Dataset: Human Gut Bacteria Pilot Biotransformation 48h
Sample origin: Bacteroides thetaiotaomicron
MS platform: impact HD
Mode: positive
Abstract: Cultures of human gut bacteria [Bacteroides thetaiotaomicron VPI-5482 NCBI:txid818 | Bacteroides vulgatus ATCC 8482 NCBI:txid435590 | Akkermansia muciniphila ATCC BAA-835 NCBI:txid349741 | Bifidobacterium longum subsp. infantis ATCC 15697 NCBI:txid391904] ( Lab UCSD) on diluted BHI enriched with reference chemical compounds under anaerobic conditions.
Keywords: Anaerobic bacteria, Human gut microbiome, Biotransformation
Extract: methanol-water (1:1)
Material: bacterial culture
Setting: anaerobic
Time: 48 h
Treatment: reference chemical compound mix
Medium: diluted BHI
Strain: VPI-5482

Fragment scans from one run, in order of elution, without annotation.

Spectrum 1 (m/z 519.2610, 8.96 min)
peaks <- data.frame(mz = c(88.1127, 104.9914, 176.0636, 197.0806, 251.1293, 267.1154, 349.1960, 409.2218, 517.2693, 517.3654, 519.2606),
  intensity = c(26, 26, 115, 29, 30, 25, 31, 27, 30, 90, 999))

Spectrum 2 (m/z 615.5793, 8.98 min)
peaks <- data.frame(mz = c(123.0405, 196.9890, 268.9966, 615.5788),
  intensity = c(58, 25, 22, 999))

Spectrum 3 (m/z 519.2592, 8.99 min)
peaks <- data.frame(mz = c(104.9928, 123.0414, 123.1163, 176.0660, 181.0844, 197.0774, 237.1126, 353.1556, 435.2102, 517.2722, 517.3381, 517.3741, 517.4734, 519.2611),
  intensity = c(24, 76, 32, 107, 51, 28, 37, 38, 25, 31, 46, 67, 25, 999))

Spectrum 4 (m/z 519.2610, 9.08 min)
peaks <- data.frame(mz = c(107.9676, 162.0502, 176.0667, 177.0138, 181.0845, 184.8884, 458.1452, 517.3799, 517.4728, 519.2615),
  intensity = c(27, 21, 118, 23, 22, 24, 18, 45, 19, 999))

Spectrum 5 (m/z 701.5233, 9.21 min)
peaks <- data.frame(mz = c(145.9963, 164.0109, 184.8888, 334.2695, 335.2763, 538.5150, 560.5005, 561.5018, 578.5108, 579.5243, 658.4773, 659.4808, 660.4845, 701.5202),
  intensity = c(92, 145, 106, 581, 116, 121, 999, 290, 293, 89, 929, 303, 114, 673))

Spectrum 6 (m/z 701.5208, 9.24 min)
peaks <- data.frame(mz = c(120.9679, 164.0108, 184.8893, 334.2744, 538.5239, 560.5042, 561.5066, 562.5076, 578.5137, 579.5143, 658.4794, 659.4858, 660.4870, 701.5202),
  intensity = c(54, 179, 63, 363, 94, 880, 355, 95, 281, 138, 999, 408, 87, 879))

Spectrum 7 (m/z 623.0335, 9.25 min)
peaks <- data.frame(mz = c(107.9677, 184.8922, 351.9622, 393.9694, 413.9734, 415.9726, 455.9851, 475.9910, 477.9922, 540.0057, 547.8829, 558.0179, 565.9094, 623.0322),
  intensity = c(76, 39, 113, 195, 103, 75, 136, 177, 389, 767, 39, 396, 42, 999))

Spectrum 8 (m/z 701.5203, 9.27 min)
peaks <- data.frame(mz = c(120.9684, 164.0096, 184.8873, 334.2728, 335.2740, 538.5226, 560.5030, 561.5103, 578.5134, 579.5093, 658.4778, 659.4802, 660.4882, 701.5195),
  intensity = c(90, 116, 95, 529, 91, 97, 999, 420, 265, 117, 927, 561, 75, 823))

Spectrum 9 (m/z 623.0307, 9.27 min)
peaks <- data.frame(mz = c(107.9667, 184.8891, 331.9560, 346.7876, 393.9704, 413.9746, 415.9755, 455.9892, 475.9935, 477.9886, 540.0062, 541.0087, 558.0179, 623.0312),
  intensity = c(127, 91, 154, 114, 301, 153, 92, 241, 246, 251, 962, 180, 269, 999))

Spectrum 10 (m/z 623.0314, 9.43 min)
peaks <- data.frame(mz = c(289.9437, 331.9551, 351.9628, 393.9727, 413.9766, 415.9759, 455.9902, 457.9872, 475.9936, 477.9897, 540.0066, 541.0099, 558.0173, 623.0330),
  intensity = c(65, 114, 64, 178, 137, 128, 142, 67, 215, 418, 992, 106, 391, 999))

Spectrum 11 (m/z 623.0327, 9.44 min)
peaks <- data.frame(mz = c(329.9594, 331.9572, 351.9597, 393.9718, 413.9768, 415.9742, 455.9885, 457.9852, 475.9937, 477.9896, 540.0065, 541.0099, 558.0154, 623.0327),
  intensity = c(55, 103, 109, 216, 161, 150, 192, 58, 249, 372, 999, 91, 399, 976))

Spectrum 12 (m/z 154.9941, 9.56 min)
peaks <- data.frame(mz = c(61.0125, 63.9996, 72.9384, 74.9389, 79.0226, 90.9486, 95.0107, 100.9434, 108.9591, 150.9708),
  intensity = c(38, 155, 157, 32, 999, 205, 39, 55, 43, 44))

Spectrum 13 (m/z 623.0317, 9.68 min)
peaks <- data.frame(mz = c(331.9538, 351.9615, 353.9553, 393.9713, 413.9767, 415.9736, 455.9882, 457.9828, 475.9943, 477.9894, 540.0060, 541.0099, 558.0163, 623.0318),
  intensity = c(77, 63, 53, 161, 105, 125, 156, 39, 188, 319, 850, 85, 323, 999))

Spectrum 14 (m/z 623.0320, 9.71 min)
peaks <- data.frame(mz = c(289.9432, 331.9545, 351.9608, 393.9702, 413.9763, 415.9718, 455.9886, 457.9844, 475.9930, 477.9897, 540.0057, 541.0089, 558.0164, 623.0326),
  intensity = c(50, 98, 82, 189, 113, 102, 178, 53, 201, 315, 920, 107, 348, 999))

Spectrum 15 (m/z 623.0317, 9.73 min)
peaks <- data.frame(mz = c(289.9433, 331.9552, 351.9614, 393.9715, 413.9760, 415.9726, 455.9875, 457.9834, 475.9943, 477.9888, 540.0062, 541.0072, 558.0169, 623.0313),
  intensity = c(47, 99, 68, 177, 110, 141, 144, 49, 160, 328, 926, 82, 314, 999))

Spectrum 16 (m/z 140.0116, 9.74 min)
peaks <- data.frame(mz = c(62.9909, 63.9997, 78.9971, 79.0216, 86.9923, 96.0086, 99.0044, 100.0012, 100.9928, 107.9933, 122.9896, 124.9657, 125.9746),
  intensity = c(635, 572, 432, 466, 351, 610, 923, 483, 292, 313, 419, 999, 440))

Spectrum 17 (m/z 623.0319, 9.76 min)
peaks <- data.frame(mz = c(289.9443, 331.9555, 351.9606, 393.9713, 413.9782, 415.9728, 455.9883, 457.9836, 475.9935, 477.9887, 540.0057, 541.0070, 558.0157, 623.0319),
  intensity = c(67, 100, 77, 180, 143, 126, 146, 52, 201, 336, 970, 89, 323, 999))

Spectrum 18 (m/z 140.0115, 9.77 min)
peaks <- data.frame(mz = c(61.0144, 79.0231, 80.9917, 86.0034, 87.0004, 95.0103, 99.0028, 101.9951, 105.0137, 110.0085, 111.0055, 118.0053, 119.0152, 124.9665),
  intensity = c(379, 493, 195, 195, 247, 999, 359, 522, 257, 475, 281, 202, 443, 740))

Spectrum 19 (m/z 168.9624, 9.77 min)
peaks <- data.frame(mz = c(90.9039, 90.9480, 92.9943, 100.0025, 101.0043, 101.9986, 102.9996, 108.0176, 109.0147, 110.0123, 111.0040, 117.0213, 138.0196, 138.9911),
  intensity = c(92, 78, 75, 377, 391, 514, 121, 999, 329, 220, 109, 107, 97, 97))

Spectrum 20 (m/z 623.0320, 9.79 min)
peaks <- data.frame(mz = c(289.9431, 331.9544, 351.9608, 393.9706, 413.9767, 415.9717, 455.9865, 457.9816, 475.9931, 477.9893, 540.0065, 541.0078, 558.0169, 623.0321),
  intensity = c(66, 106, 80, 216, 134, 155, 179, 67, 212, 391, 999, 93, 360, 981))

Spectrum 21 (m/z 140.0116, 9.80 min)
peaks <- data.frame(mz = c(63.9989, 79.0235, 87.0020, 96.0077, 97.0075, 99.0032, 100.0018, 104.0166, 121.0005, 124.9664, 125.0025, 125.9738),
  intensity = c(267, 260, 225, 400, 356, 517, 213, 172, 160, 999, 322, 257))

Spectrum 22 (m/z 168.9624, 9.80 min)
peaks <- data.frame(mz = c(72.9382, 78.0154, 87.9068, 99.0175, 100.0018, 101.0063, 102.0006, 108.0172, 108.9149, 109.0118, 110.0105, 117.0231, 131.0081, 155.0238),
  intensity = c(102, 174, 101, 93, 487, 455, 389, 999, 102, 349, 149, 229, 95, 114))

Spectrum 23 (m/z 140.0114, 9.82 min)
peaks <- data.frame(mz = c(62.0220, 79.0219, 86.0048, 95.0094, 96.0072, 97.0021, 100.0040, 109.0123, 116.9705, 118.0141, 119.0157, 124.9664, 125.0099, 125.9722),
  intensity = c(278, 280, 230, 999, 291, 237, 204, 219, 188, 230, 213, 592, 401, 206))

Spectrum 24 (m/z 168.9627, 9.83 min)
peaks <- data.frame(mz = c(70.9570, 87.0213, 90.9060, 90.9492, 100.0013, 101.0053, 101.9984, 102.9973, 108.0176, 109.0151, 110.0129, 111.0044, 120.9802, 139.1256),
  intensity = c(97, 102, 200, 138, 404, 340, 353, 166, 999, 517, 176, 326, 107, 84))

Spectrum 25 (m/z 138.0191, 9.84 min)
peaks <- data.frame(mz = c(62.9919, 76.9986, 79.0221, 86.0055, 91.0575, 95.0096, 96.0044, 104.0146, 104.9595, 109.9862, 116.0075, 124.9660, 125.0114, 134.9213),
  intensity = c(126, 90, 62, 281, 66, 999, 83, 309, 59, 74, 393, 186, 321, 129))

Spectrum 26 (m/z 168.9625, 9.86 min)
peaks <- data.frame(mz = c(92.9931, 95.0101, 100.0012, 101.0038, 101.9993, 102.9966, 108.0173, 109.0115, 110.0114, 111.0039, 117.0237, 120.9813, 131.0099, 138.0184),
  intensity = c(75, 80, 228, 215, 297, 70, 999, 310, 210, 97, 93, 94, 70, 96))

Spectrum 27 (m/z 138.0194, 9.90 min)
peaks <- data.frame(mz = c(79.0000, 79.0228, 86.0036, 95.0111, 96.0097, 97.0083, 100.0007, 101.9966, 104.0151, 116.0056, 119.0004, 124.9650, 125.0124),
  intensity = c(112, 407, 202, 999, 210, 201, 115, 136, 401, 731, 105, 127, 302))

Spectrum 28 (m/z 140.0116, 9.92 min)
peaks <- data.frame(mz = c(61.0135, 79.0021, 79.0223, 95.0100, 97.0080, 100.0040, 109.0158, 110.0103, 118.0189, 124.9640, 125.9723),
  intensity = c(191, 304, 999, 459, 382, 199, 307, 747, 238, 589, 185))

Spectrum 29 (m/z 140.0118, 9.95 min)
peaks <- data.frame(mz = c(62.9903, 79.0258, 97.0081, 99.0022, 101.9950, 105.0185, 109.0086, 109.9925, 119.0158, 122.9689, 124.9656, 125.9747),
  intensity = c(454, 427, 999, 475, 385, 390, 395, 449, 374, 566, 390, 523))

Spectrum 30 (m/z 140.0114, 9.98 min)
peaks <- data.frame(mz = c(62.9932, 63.9961, 79.0230, 95.0139, 97.0082, 99.0032, 101.9949, 108.0144, 118.0185, 119.0173, 124.9654, 125.0015),
  intensity = c(484, 353, 999, 319, 907, 353, 401, 462, 698, 310, 694, 515))

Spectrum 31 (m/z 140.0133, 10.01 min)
peaks <- data.frame(mz = c(61.0146, 78.9992, 79.0236, 97.0107, 99.0031, 105.0128, 108.0162, 109.0152, 122.9707, 124.9678),
  intensity = c(653, 448, 585, 859, 547, 300, 304, 308, 600, 999))
